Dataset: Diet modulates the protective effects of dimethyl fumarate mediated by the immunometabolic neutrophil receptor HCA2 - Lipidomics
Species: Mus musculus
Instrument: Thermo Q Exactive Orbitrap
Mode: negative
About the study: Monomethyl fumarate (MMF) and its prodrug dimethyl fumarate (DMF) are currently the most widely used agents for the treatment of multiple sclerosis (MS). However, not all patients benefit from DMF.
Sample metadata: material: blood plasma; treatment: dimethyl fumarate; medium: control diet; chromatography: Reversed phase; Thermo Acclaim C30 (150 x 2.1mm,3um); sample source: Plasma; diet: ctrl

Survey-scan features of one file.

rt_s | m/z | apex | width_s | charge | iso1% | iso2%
975 | 968.6013 | 7.5e4 | 16 | 1 | 64 | -
975 | 668.5789 | 7.2e4 | 9 | - | - | -
975 | 1104.5762 | 5.4e4 | 13 | 1 | 48 | -
975 | 896.5984 | 4.9e4 | 8 | - | - | -
975 | 1010.6784 | 4.5e4 | 10 | - | - | -
975 | 892.6941 | 3.9e4 | 9 | - | - | -
975 | 1172.5639 | 3.8e4 | 13 | 1 | 55 | -
977 | 756.5950 | 5.0e5 | 12 | 1 | 51 | -
977 | 832.6250 | 4.5e5 | 16 | 1 | 56 | -
977 | 678.6076 | 2.0e5 | 10 | 1 | 45 | 15
977 | 632.6012 | 1.4e5 | 10 | 1 | 39 | -
977 | 693.5496 | 1.3e5 | 10 | 1 | 42 | -
977 | 824.5828 | 1.1e5 | 13 | 1 | 48 | -
977 | 924.6743 | 1.0e5 | 15 | - | - | -
977 | 894.6636 | 9.2e4 | 19 | 1 | 55 | -
977 | 1056.7445 | 7.4e4 | 13 | 1 | 89 | 24
977 | 695.5980 | 7.3e4 | 12 | 1 | 59 | -
977 | 892.5692 | 6.0e4 | 12 | - | - | -
977 | 960.5621 | 5.7e4 | 13 | - | - | -
977 | 384.9362 | 4.3e4 | 84 | - | - | -
977 | 589.9030 | 3.5e4 | 33 | - | - | -
979 | 714.8463 | 6.0e4 | 33 | - | - | -
979 | 926.6738 | 4.7e4 | 23 | - | - | -
979 | 537.9024 | 4.2e4 | 33 | - | - | -
979 | 311.2023 | 3.8e4 | 83 | - | - | -
979 | 564.9381 | 3.6e4 | 35 | - | - | -
981 | 820.6484 | 1.3e5 | 21 | 1 | 48 | -
981 | 1510.9428 | 6.2e4 | 14 | 1 | 72 | -
983 | 922.6951 | 2.6e5 | 21 | 1 | 60 | 12
983 | 784.6265 | 2.0e5 | 14 | 1 | 31 | -
985 | 874.5987 | 2.4e5 | 13 | 1 | 53 | -
985 | 723.5973 | 1.9e5 | 11 | 1 | 56 | 15
985 | 791.5843 | 9.7e4 | 9 | 1 | 45 | -
985 | 1146.5488 | 5.5e4 | 13 | 1 | 75 | -
985 | 859.5753 | 5.3e4 | 9 | - | - | -
985 | 666.6438 | 4.7e4 | 9 | - | - | -
985 | 712.6504 | 4.7e4 | 8 | - | - | -
985 | 852.6142 | 4.0e4 | 19 | 1 | 47 | -
987 | 1018.7461 | 1.2e5 | 11 | 1 | 55 | 106
987 | 942.5863 | 1.2e5 | 13 | 1 | 52 | -
987 | 1010.5742 | 9.2e4 | 11 | 1 | 60 | -
987 | 1078.5618 | 6.5e4 | 11 | 1 | 63 | -
987 | 682.6391 | 6.2e4 | 11 | 1 | 43 | -
987 | 972.7409 | 5.6e4 | 9 | 1 | 61 | -
987 | 990.6818 | 5.0e4 | 19 | 1 | 61 | -
987 | 1086.7330 | 4.9e4 | 9 | 1 | 66 | -
987 | 1214.5354 | 3.8e4 | 9 | - | - | -
987 | 728.6449 | 3.7e4 | 11 | - | - | -
987 | 927.5612 | 3.4e4 | 9 | - | - | -
989 | 834.6415 | 5.4e5 | 12 | 1 | 52 | 17
989 | 732.5944 | 2.7e5 | 11 | 1 | 42 | 11
989 | 678.6430 | 7.7e4 | 13 | 1 | 52 | -
989 | 970.6168 | 6.1e4 | 12 | - | - | -
989 | 800.5828 | 6.0e4 | 11 | 1 | 38 | -
989 | 724.6486 | 5.4e4 | 13 | 1 | 58 | -
989 | 654.6065 | 4.3e4 | 10 | - | - | -
989 | 1106.5924 | 4.2e4 | 13 | - | - | -
989 | 1055.7368 | 3.6e4 | 11 | - | - | -
989 | 786.6340 | 3.5e4 | 15 | - | - | -
989 | 530.8674 | 3.5e4 | 34 | - | - | -
991 | 846.6631 | 3.7e5 | 16 | 1 | 47 | 14
991 | 736.6484 | 3.4e5 | 10 | 1 | 50 | 14
991 | 685.5939 | 3.3e5 | 10 | 1 | 34 | -
991 | 808.5217 | 2.0e5 | 10 | 1 | 43 | 99
991 | 791.5394 | 1.9e5 | 11 | 1 | 58 | 14
991 | 940.8000 | 1.5e5 | 10 | 1 | 60 | -
991 | 781.5103 | 1.4e5 | 11 | - | - | -
991 | 706.6377 | 1.4e5 | 10 | 1 | 54 | -
991 | 774.5287 | 1.3e5 | 11 | 1 | 57 | -
991 | 792.8636 | 1.2e5 | 35 | 1 | 17 | -
991 | 902.6295 | 1.1e5 | 12 | 1 | 61 | -
991 | 774.5604 | 1.1e5 | 10 | 1 | 55 | 58
991 | 738.8910 | 9.3e4 | 38 | - | - | -
991 | 806.8786 | 7.2e4 | 33 | - | - | -
991 | 1340.2442 | 7.0e4 | 6 | - | - | -
991 | 728.5399 | 6.3e4 | 10 | - | - | -
991 | 953.6981 | 6.2e4 | 13 | 1 | 64 | -
991 | 666.8429 | 6.2e4 | 81 | - | - | -
991 | 1163.7546 | 5.6e4 | 15 | 1 | 76 | -
991 | 874.8679 | 5.0e4 | 28 | - | - | -
991 | 769.6495 | 4.9e4 | 10 | - | - | -
991 | 680.8591 | 4.7e4 | 74 | - | - | -
991 | 1038.6045 | 4.3e4 | 12 | - | - | -
991 | 1021.6850 | 4.3e4 | 16 | - | - | -
991 | 390.3750 | 4.0e4 | 8 | - | - | -
991 | 700.9135 | 3.7e4 | 25 | - | - | -
991 | 1088.5179 | 3.5e4 | 10 | - | - | -
991 | 541.4641 | 3.5e4 | 8 | - | - | -
991 | 565.1273 | 3.4e4 | 36 | - | - | -
992 | 826.5974 | 3.9e5 | 14 | 1 | 46 | 14
992 | 885.7098 | 3.1e5 | 19 | 1 | 51 | 19
992 | 826.6798 | 2.9e5 | 12 | 1 | 52 | -
992 | 962.5726 | 1.8e5 | 11 | 1 | 47 | -
992 | 894.5850 | 1.7e5 | 14 | 1 | 55 | -
992 | 848.6989 | 1.4e5 | 15 | 1 | 27 | -
992 | 1030.5602 | 1.2e5 | 11 | 1 | 50 | -
992 | 1098.5482 | 8.6e4 | 13 | 1 | 49 | -
992 | 940.6682 | 7.9e4 | 24 | 1 | 52 | -
992 | 928.8391 | 5.7e4 | 31 | - | - | -
992 | 1234.5210 | 5.2e4 | 11 | 1 | 47 | -
992 | 782.8354 | 4.7e4 | 31 | - | - | -
992 | 734.8306 | 4.7e4 | 34 | - | - | -
992 | 1088.7333 | 4.5e4 | 12 | - | - | -
992 | 605.8902 | 4.4e4 | 36 | - | - | -
992 | 874.6875 | 4.2e4 | 7 | - | - | -
992 | 466.9397 | 4.1e4 | 34 | - | - | -
992 | 1302.5097 | 4.0e4 | 10 | 1 | 87 | -
992 | 676.6279 | 3.6e4 | 7 | - | - | -
992 | 612.8707 | 3.5e4 | 33 | - | - | -
994 | 726.5640 | 1.3e5 | 10 | 1 | 59 | -
994 | 729.5469 | 8.9e4 | 16 | 1 | 47 | -
994 | 860.8514 | 7.1e4 | 30 | - | - | -
994 | 1166.5344 | 6.7e4 | 11 | 1 | 52 | -
994 | 1032.7413 | 5.4e4 | 15 | 1 | 64 | -
994 | 787.6723 | 4.0e4 | 10 | - | - | -
994 | 825.6879 | 3.4e4 | 10 | - | - | -
996 | 588.8997 | 3.0e5 | 41 | - | - | -
996 | 900.6713 | 1.6e5 | 16 | 1 | 62 | 21
996 | 964.6626 | 8.9e4 | 20 | 1 | 67 | -
996 | 1032.6518 | 5.6e4 | 15 | 1 | 53 | -
996 | 983.6739 | 4.0e4 | 7 | - | - | -
996 | 1168.6272 | 3.5e4 | 7 | - | - | -
998 | 896.6775 | 5.3e5 | 20 | 1 | 60 | -
998 | 688.6031 | 4.3e5 | 12 | 1 | 45 | 37
998 | 715.6223 | 2.7e5 | 12 | 1 | 43 | -
998 | 976.7403 | 4.5e4 | 10 | - | - | -
1000 | 782.6082 | 3.4e5 | 12 | 1 | 58 | -
1000 | 876.6117 | 2.7e5 | 12 | 1 | 46 | -
1000 | 959.7570 | 1.7e5 | 18 | 1 | 64 | -
1000 | 742.6587 | 1.4e5 | 12 | 1 | 38 | -
1000 | 1608.5578 | 1.3e5 | 23 | 1 | 36 | -
1000 | 944.5974 | 1.2e5 | 12 | 1 | 42 | -
1000 | 933.7424 | 1.1e5 | 16 | 1 | 62 | -
1000 | 962.6881 | 1.1e5 | 14 | 1 | 66 | -
1000 | 784.5019 | 1.1e5 | 12 | - | - | -
1000 | 782.5103 | 9.5e4 | 16 | - | - | -
1000 | 914.6885 | 9.3e4 | 14 | 1 | 92 | -
1000 | 1008.7411 | 8.9e4 | 23 | 1 | 69 | -
1000 | 1012.5868 | 8.8e4 | 12 | - | - | -
1003 | 710.6325 | 3.8e5 | 8 | 1 | 52 | -
1003 | 765.5222 | 2.5e5 | 13 | 1 | 46 | -
1003 | 914.7825 | 2.1e5 | 10 | - | - | -
1003 | 1189.6005 | 1.9e5 | 18 | 1 | 51 | 48
1003 | 859.7619 | 1.8e5 | 14 | - | - | -
1003 | 1417.6097 | 1.7e5 | 21 | 1 | 65 | -
1003 | 1540.5715 | 1.6e5 | 19 | 1 | 36 | -
1003 | 1257.5864 | 1.6e5 | 18 | 1 | 48 | 52
1003 | 830.5953 | 1.5e5 | 90 | - | - | -
1003 | 1284.6012 | 1.4e5 | 19 | 1 | 44 | -
1003 | 1393.5627 | 1.3e5 | 19 | - | - | -
1003 | 1039.6939 | 1.3e5 | 18 | - | - | -
1003 | 734.5919 | 1.2e5 | 10 | - | - | -
1003 | 1057.6356 | 1.1e5 | 16 | 1 | 49 | -
1003 | 1243.6518 | 1.0e5 | 14 | 1 | 46 | -
1003 | 1107.6825 | 1.0e5 | 15 | 1 | 61 | -
1003 | 755.4946 | 9.8e4 | 10 | - | - | -
1003 | 882.7072 | 9.5e4 | 10 | - | - | -
1003 | 1163.5784 | 8.7e4 | 14 | - | - | -
1003 | 2355.2350 | 8.6e4 | 14 | - | - | -
1003 | 1554.5862 | 8.4e4 | 18 | - | - | -
1003 | 714.4562 | 8.3e4 | 19 | - | - | -
1003 | 1420.5821 | 8.1e4 | 19 | 1 | 81 | -
1003 | 1223.5973 | 8.1e4 | 12 | - | - | -
1003 | 680.6205 | 7.3e4 | 10 | - | - | -
1003 | 1961.3447 | 7.1e4 | 12 | - | - | -
1003 | 1311.6409 | 7.1e4 | 16 | 1 | 55 | -
1003 | 1621.5684 | 7.0e4 | 27 | - | - | -
1003 | 1869.3199 | 6.5e4 | 12 | - | - | -
1003 | 2164.3033 | 6.1e4 | 17 | 1 | 106 | -
1003 | 1893.3595 | 6.0e4 | 14 | - | - | -
1003 | 1488.5675 | 5.7e4 | 22 | - | - | -
1003 | 867.6585 | 5.4e4 | 17 | - | - | -
1003 | 1359.5706 | 5.0e4 | 15 | - | - | -
1003 | 1475.5667 | 4.0e4 | 21 | - | - | -
1006 | 1742.3697 | 6.7e5 | 10 | 1 | 89 | 53
1006 | 1810.3556 | 5.5e5 | 10 | 1 | 105 | 53
1006 | 1878.3415 | 5.4e5 | 14 | 1 | 92 | 52
1006 | 849.6642 | 4.3e5 | 22 | 1 | 59 | 39
1006 | 1946.3295 | 4.2e5 | 12 | 1 | 96 | 56
1006 | 873.7110 | 3.8e5 | 10 | 1 | 60 | -
1006 | 941.6968 | 3.7e5 | 14 | 1 | 57 | -
1006 | 2014.3175 | 3.5e5 | 14 | 1 | 95 | 69
1006 | 917.6506 | 3.4e5 | 16 | 1 | 51 | 41
1006 | 1005.6224 | 3.3e5 | 16 | 1 | 70 | 37
1006 | 1009.6825 | 3.3e5 | 16 | 1 | 40 | 17
1006 | 1077.6714 | 3.2e5 | 16 | 1 | 48 | 15
1006 | 1073.6091 | 2.9e5 | 14 | 1 | 61 | 28
1006 | 876.6809 | 2.9e5 | 14 | 1 | 42 | -
1006 | 1053.6266 | 2.7e5 | 18 | 1 | 50 | -
1006 | 1145.6586 | 2.7e5 | 18 | 1 | 66 | -
1006 | 1141.5976 | 2.7e5 | 16 | 1 | 51 | 31
1006 | 985.6393 | 2.6e5 | 16 | 1 | 69 | 52
1006 | 2082.3030 | 2.5e5 | 16 | 1 | 108 | 63
1006 | 1213.6463 | 2.4e5 | 18 | 1 | 68 | -
1006 | 1121.6120 | 2.3e5 | 18 | 1 | 58 | 46
1006 | 1281.6321 | 2.2e5 | 16 | 1 | 57 | -
1006 | 903.7197 | 2.1e5 | 14 | 1 | 52 | 26
1006 | 2150.2900 | 2.0e5 | 12 | 1 | 109 | 84
1006 | 1349.6203 | 1.9e5 | 18 | 1 | 63 | -
1006 | 944.6697 | 1.7e5 | 16 | 1 | 58 | -
